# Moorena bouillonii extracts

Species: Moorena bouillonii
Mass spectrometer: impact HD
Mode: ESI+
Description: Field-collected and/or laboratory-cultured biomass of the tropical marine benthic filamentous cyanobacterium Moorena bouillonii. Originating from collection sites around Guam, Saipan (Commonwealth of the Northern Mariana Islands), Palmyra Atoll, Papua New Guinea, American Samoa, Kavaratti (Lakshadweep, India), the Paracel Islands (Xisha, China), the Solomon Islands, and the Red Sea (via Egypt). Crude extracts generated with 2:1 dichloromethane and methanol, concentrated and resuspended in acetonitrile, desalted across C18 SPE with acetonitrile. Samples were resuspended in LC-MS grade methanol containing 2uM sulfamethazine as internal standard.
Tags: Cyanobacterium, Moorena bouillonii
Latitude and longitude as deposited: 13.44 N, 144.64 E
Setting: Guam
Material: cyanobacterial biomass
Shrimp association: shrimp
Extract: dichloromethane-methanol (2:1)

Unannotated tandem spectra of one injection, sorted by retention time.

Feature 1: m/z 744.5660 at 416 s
Weak: 81.038; 91.024; 109.072; 121.074; 127.013; 131.059; 203.041; 219.193; 299.050; 313.254; 473.300; 625.665; 664.044; 741.476 | Medium: 117.044; 237.207; 312.251; 496.291; 547.469; 548.474 | Strong: 311.247; 495.290

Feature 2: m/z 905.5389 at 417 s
Weak: 117.042; 591.254; 597.269; 749.511 | Medium: 568.217; 569.213; 570.216; 626.229; 630.241 | Strong: 567.217; 627.237; 628.238; 629.238; 905.539

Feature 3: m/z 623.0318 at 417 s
Weak: 269.923; 290.914; 291.927; 329.948; 333.940; 353.947; 373.956; 395.959 | Medium: 289.932; 331.944; 351.951; 393.964; 413.970; 415.966; 455.982; 457.978; 475.989; 541.006; 558.015 | Strong: 477.985; 540.004; 623.032

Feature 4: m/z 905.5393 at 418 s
Weak: 117.043; 591.259; 625.247; 631.233; 734.348 | Medium: 568.218; 569.216; 570.212; 630.240 | Strong: 567.214; 626.230; 627.237; 628.239; 629.236; 905.540

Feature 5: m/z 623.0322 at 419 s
Weak: 125.965; 269.923; 287.935; 290.916; 291.928; 333.939; 353.946; 373.958 | Medium: 289.931; 331.945; 351.952; 393.963; 413.970; 415.967; 455.983; 457.977; 475.991; 541.007 | Strong: 477.985; 540.004; 558.016; 623.032

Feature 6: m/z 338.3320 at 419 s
Weak: 86.028; 153.102; 261.239; 336.176 | Medium: 81.038; 83.054; 97.073; 100.047; 102.061; 114.064; 121.073; 125.070; 135.092; 149.106; 170.136; 257.255; 296.319; 338.333 | Strong: 256.247

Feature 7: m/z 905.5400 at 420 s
Weak: 591.268 | Medium: 568.216; 569.216; 570.219; 626.229; 630.241 | Strong: 567.215; 627.239; 628.239; 629.234; 905.538

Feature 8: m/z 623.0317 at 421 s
Weak: 269.923; 287.934; 291.927; 329.947; 333.938; 353.947; 395.960 | Medium: 289.931; 290.916; 331.944; 351.951; 393.963; 413.971; 415.966; 455.982; 457.980; 475.990; 541.007 | Strong: 477.985; 540.004; 558.015; 623.032

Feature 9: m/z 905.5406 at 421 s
Weak: 117.042; 184.870; 631.244; 737.517; 903.601 | Medium: 568.218; 569.210; 570.213; 630.241 | Strong: 567.216; 626.228; 627.237; 628.241; 629.236; 905.539

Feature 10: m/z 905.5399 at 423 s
Weak: 570.217; 591.261; 631.256; 737.521; 902.476; 903.588 | Medium: 568.221; 569.215; 630.237 | Strong: 567.214; 626.230; 627.237; 628.237; 629.236; 905.538

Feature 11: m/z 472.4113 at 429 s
Weak: 134.072; 390.330; 402.155; 403.156; 470.310 | Medium: 107.021; 112.084; 285.288; 367.370; 400.162; 469.311; 472.412 | Strong: 284.282; 366.365

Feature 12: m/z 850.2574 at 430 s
Medium: 117.043; 119.061; 223.045; 225.028; 281.037; 284.997; 297.067; 357.057; 358.060; 360.023; 361.017; 372.096; 373.096; 429.082; 430.083; 431.082; 445.121 | Strong: 299.051; 355.062; 356.063; 359.019; 371.093

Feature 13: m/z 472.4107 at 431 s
Medium: 107.021; 112.084; 285.285; 367.368; 400.154; 402.157; 469.310; 470.313; 472.415 | Strong: 284.282; 366.365

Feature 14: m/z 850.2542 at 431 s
Medium: 167.034; 223.047; 225.027; 281.038; 284.995; 297.071; 300.051; 301.048; 341.004; 357.060; 360.022; 361.021; 372.093; 373.084; 430.083; 445.119 | Strong: 299.050; 355.062; 356.062; 359.020; 371.092; 429.081

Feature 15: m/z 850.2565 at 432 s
Medium: 223.047; 224.046; 225.027; 239.079; 281.036; 284.996; 297.072; 300.051; 341.007; 357.059; 360.019; 372.095; 373.085; 429.083; 430.081; 431.079; 445.114 | Strong: 299.050; 355.060; 356.062; 359.019; 371.093

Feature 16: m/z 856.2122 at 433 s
Medium: 117.043; 167.035; 223.046; 284.997; 299.051; 300.048; 301.050; 358.061; 359.021; 359.057; 360.023; 371.095; 372.097; 373.095; 374.085; 430.082; 431.078 | Strong: 355.061; 356.060; 357.056; 361.019; 856.213

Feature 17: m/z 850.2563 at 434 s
Medium: 223.048; 225.026; 239.079; 281.037; 284.996; 297.069; 300.052; 341.009; 357.058; 360.021; 361.019; 372.094; 373.090; 429.084; 430.081; 431.083; 445.112 | Strong: 299.050; 355.061; 356.062; 359.020; 371.092

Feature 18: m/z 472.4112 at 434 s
Medium: 80.916; 107.020; 112.084; 193.061; 285.287; 367.369; 402.149; 469.313; 470.314; 472.412 | Strong: 284.282; 366.363

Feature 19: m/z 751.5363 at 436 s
Weak: 190.886; 496.294; 749.529 | Medium: 495.287; 497.308 | Strong: 751.536

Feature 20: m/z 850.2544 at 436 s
Medium: 117.043; 149.021; 223.048; 224.047; 225.027; 284.997; 285.996; 300.050; 341.013; 356.059; 357.058; 359.019; 360.017; 371.094; 373.089; 415.035; 429.081; 430.081; 445.118; 503.101 | Strong: 299.050; 355.061

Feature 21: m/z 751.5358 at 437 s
Weak: 84.997; 123.014; 311.249; 312.252; 313.264; 473.313; 496.292; 498.307; 550.482; 749.519 | Medium: 495.290; 497.302 | Strong: 751.536

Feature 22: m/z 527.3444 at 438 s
Weak: 190.882; 270.229; 283.260; 415.218; 456.256; 457.259; 488.240; 489.252; 525.307 | Strong: 527.344

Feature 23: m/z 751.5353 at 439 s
Weak: 149.114; 163.091; 185.023; 219.192; 237.206; 243.069; 311.249; 313.263; 498.306; 499.310; 749.520 | Medium: 495.290; 496.291; 497.306 | Strong: 751.536

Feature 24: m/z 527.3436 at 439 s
Weak: 233.094; 270.233; 283.243; 415.210; 456.253; 457.261; 488.242; 525.452 | Medium: 190.884 | Strong: 527.343

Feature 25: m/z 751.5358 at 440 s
Weak: 121.073; 127.013; 311.250; 313.254; 473.306; 496.290; 498.310; 583.273; 749.519; 749.568 | Medium: 495.289; 497.306 | Strong: 751.536

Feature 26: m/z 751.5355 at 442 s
Weak: 109.074; 133.072; 239.222; 311.245; 312.246; 313.259; 473.312; 496.299; 498.309; 749.522 | Medium: 495.288; 497.304 | Strong: 751.536

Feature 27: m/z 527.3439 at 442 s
Weak: 151.006; 415.215 | Medium: 190.884; 233.093; 456.249; 525.321 | Strong: 527.344

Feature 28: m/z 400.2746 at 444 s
Medium: 398.270 | Strong: 400.274

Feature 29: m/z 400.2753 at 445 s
Medium: 121.076; 398.276 | Strong: 400.276

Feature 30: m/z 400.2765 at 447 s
Medium: 123.016; 397.417 | Strong: 400.276

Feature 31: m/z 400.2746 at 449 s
Medium: 184.864; 397.421; 398.269 | Strong: 400.276

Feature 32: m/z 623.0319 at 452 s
Weak: 269.923; 287.935; 290.915; 291.926; 353.946; 373.959; 395.960; 478.982 | Medium: 289.931; 331.943; 351.952; 393.963; 413.972; 415.965; 455.983; 457.981; 475.990; 541.008; 558.015 | Strong: 477.985; 540.004; 623.031

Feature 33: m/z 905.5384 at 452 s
Weak: 554.208; 565.243; 570.217; 591.247; 599.244; 625.268; 903.611 | Medium: 568.217; 569.213; 630.237 | Strong: 567.215; 626.233; 627.236; 628.238; 629.238; 905.537

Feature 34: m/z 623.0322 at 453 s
Weak: 125.965; 269.920; 290.916; 291.926; 353.947; 373.956; 395.960 | Medium: 289.931; 331.944; 351.951; 393.963; 413.970; 415.967; 455.982; 457.977; 475.989; 541.008 | Strong: 477.985; 540.005; 558.014; 623.031

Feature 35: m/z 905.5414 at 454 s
Weak: 570.218; 591.255; 625.266; 631.239; 903.620 | Medium: 568.220; 569.211; 630.235 | Strong: 567.214; 626.226; 627.236; 628.240; 629.234; 905.537

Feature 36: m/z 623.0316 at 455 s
Weak: 125.966; 269.924; 291.926; 349.957; 373.957; 478.986; 559.017 | Medium: 289.932; 331.943; 351.952; 393.963; 395.961; 413.970; 415.966; 455.983; 457.980; 475.989; 541.006 | Strong: 477.986; 540.004; 558.015; 623.031

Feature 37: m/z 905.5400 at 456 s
Weak: 571.224; 625.276; 903.572 | Medium: 568.218; 569.216; 570.217; 630.235 | Strong: 567.216; 626.230; 627.235; 628.240; 629.236; 905.538

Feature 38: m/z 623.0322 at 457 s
Weak: 125.965; 290.913; 329.949; 333.940; 353.946 | Medium: 269.924; 289.931; 331.945; 351.951; 373.955; 393.963; 413.970; 415.966; 455.984; 457.980; 475.990; 478.986; 541.007 | Strong: 477.985; 540.004; 558.015; 623.032

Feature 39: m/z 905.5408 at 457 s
Weak: 623.252; 903.580 | Medium: 568.219; 569.212; 626.229; 629.237; 630.240; 631.239 | Strong: 567.213; 627.237; 628.236; 905.540

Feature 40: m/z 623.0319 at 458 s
Weak: 204.955; 269.923; 287.934; 291.926; 395.958; 478.982 | Medium: 289.931; 331.943; 333.939; 351.951; 353.946; 393.963; 413.970; 415.965; 455.983; 457.979; 475.990; 541.006 | Strong: 477.986; 540.004; 558.015; 623.031

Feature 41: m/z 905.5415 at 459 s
Weak: 570.216; 631.232; 903.573 | Medium: 568.219; 569.213; 626.231; 630.243 | Strong: 567.216; 627.237; 628.237; 629.240; 905.542

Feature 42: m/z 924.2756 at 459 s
Medium: 223.048; 281.036; 284.997; 297.069; 300.051; 341.009; 357.058; 360.020; 361.024; 372.094; 373.086; 415.033; 430.083; 431.082; 445.114; 573.203 | Strong: 299.049; 355.060; 356.062; 359.019; 371.092; 429.082

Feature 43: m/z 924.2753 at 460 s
Medium: 167.031; 223.046; 281.042; 284.996; 297.071; 299.051; 300.051; 357.059; 358.058; 360.021; 372.093; 373.084; 430.082; 431.081; 445.113; 447.115; 573.204 | Strong: 355.061; 356.062; 359.021; 371.093; 429.083

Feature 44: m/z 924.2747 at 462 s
Medium: 167.036; 284.995; 299.049; 300.050; 341.009; 357.060; 360.019; 361.016; 372.092; 373.091; 415.036; 430.083; 445.113; 446.117; 573.202; 649.215 | Strong: 223.046; 355.061; 356.062; 359.017; 371.091; 429.084

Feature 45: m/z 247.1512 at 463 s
Weak: 125.064; 149.067 | Medium: 83.028; 107.032; 148.064; 165.091 | Strong: 124.061

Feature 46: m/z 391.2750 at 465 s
Weak: 168.975 | Medium: 195.076; 203.085; 391.279 | Strong: 167.971

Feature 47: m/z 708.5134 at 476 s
Medium: 105.041; 123.016; 439.195; 497.279; 552.332; 553.329; 609.402; 664.459; 665.457; 706.493 | Strong: 495.261; 496.264; 551.328; 607.389; 608.393; 663.456

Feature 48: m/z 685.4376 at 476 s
Weak: 684.659; 685.330; 685.531 | Strong: 685.438

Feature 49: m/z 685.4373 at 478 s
Weak: 684.670 | Strong: 685.437

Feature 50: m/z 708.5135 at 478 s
Weak: 237.092; 383.139; 553.328; 705.621 | Medium: 439.196; 440.199; 496.264; 497.265; 609.396; 664.457; 665.468; 705.460 | Strong: 495.264; 551.328; 552.330; 607.390; 608.396; 663.456

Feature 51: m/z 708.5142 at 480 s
Weak: 121.037; 237.093; 384.133; 440.197; 553.332; 705.551; 708.519 | Medium: 439.198; 496.267; 497.267; 609.397; 665.459 | Strong: 495.264; 551.325; 552.329; 607.392; 608.393; 663.455; 664.458

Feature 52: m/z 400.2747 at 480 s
Medium: 399.261; 399.298 | Strong: 400.276

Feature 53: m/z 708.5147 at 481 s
Weak: 90.058; 383.138; 441.214; 497.273; 706.497 | Medium: 439.199; 440.199; 553.334; 609.397; 665.464 | Strong: 495.262; 496.267; 551.327; 552.331; 607.392; 608.392; 663.455; 664.461

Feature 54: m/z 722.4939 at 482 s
Weak: 439.199; 496.267; 608.396; 664.460 | Medium: 495.262; 551.327; 552.330; 607.391; 663.454; 686.442 | Strong: 685.436

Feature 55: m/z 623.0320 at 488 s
Weak: 311.936; 395.959; 478.982 | Medium: 245.921; 289.931; 290.915; 331.943; 333.941; 349.955; 351.950; 353.946; 393.965; 413.968; 415.968; 455.981; 457.980; 475.989; 541.006 | Strong: 477.984; 540.004; 558.014; 623.031

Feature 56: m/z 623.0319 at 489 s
Weak: 125.966; 247.919; 353.952; 373.955; 478.990; 559.019 | Medium: 289.932; 290.914; 291.926; 331.944; 351.949; 393.964; 413.970; 415.966; 455.982; 457.980; 475.989; 541.005; 558.016 | Strong: 477.986; 540.003; 623.032

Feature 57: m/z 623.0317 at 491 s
Weak: 287.937; 291.927; 329.949; 373.957; 395.959; 416.950; 559.021 | Medium: 331.944; 333.937; 351.953; 353.947; 393.966; 413.967; 415.967; 455.981; 457.974; 475.990; 541.006; 558.016 | Strong: 477.986; 540.003; 623.032

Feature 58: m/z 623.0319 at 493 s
Weak: 311.938; 351.949; 457.979; 559.015 | Medium: 331.944; 393.963; 413.972; 415.965; 455.982; 475.989; 541.005; 558.015 | Strong: 477.986; 540.004; 623.032

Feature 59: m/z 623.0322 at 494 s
Weak: 290.917; 291.928; 333.939; 352.935; 478.983; 559.020 | Medium: 289.932; 331.946; 351.949; 393.963; 413.969; 415.964; 455.983; 475.990; 541.006; 558.016 | Strong: 477.986; 540.004; 623.031

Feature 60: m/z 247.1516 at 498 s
Weak: 83.028; 189.098 | Medium: 107.032; 125.064; 148.063; 165.091 | Strong: 124.060

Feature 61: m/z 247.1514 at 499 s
Weak: 107.032; 149.064 | Medium: 83.028; 125.065; 148.064; 165.091 | Strong: 124.061

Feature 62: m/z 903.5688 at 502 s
Medium: 492.252; 519.234; 521.247; 533.234; 548.270; 567.219; 575.265; 576.262; 607.289; 626.230; 629.230; 630.235; 635.285; 661.311; 662.295; 885.559; 886.563 | Strong: 520.241; 606.286; 627.237; 628.241; 903.570

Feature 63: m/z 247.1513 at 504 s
Weak: 189.095 | Medium: 83.028; 107.032; 125.063; 148.065; 165.092 | Strong: 124.061
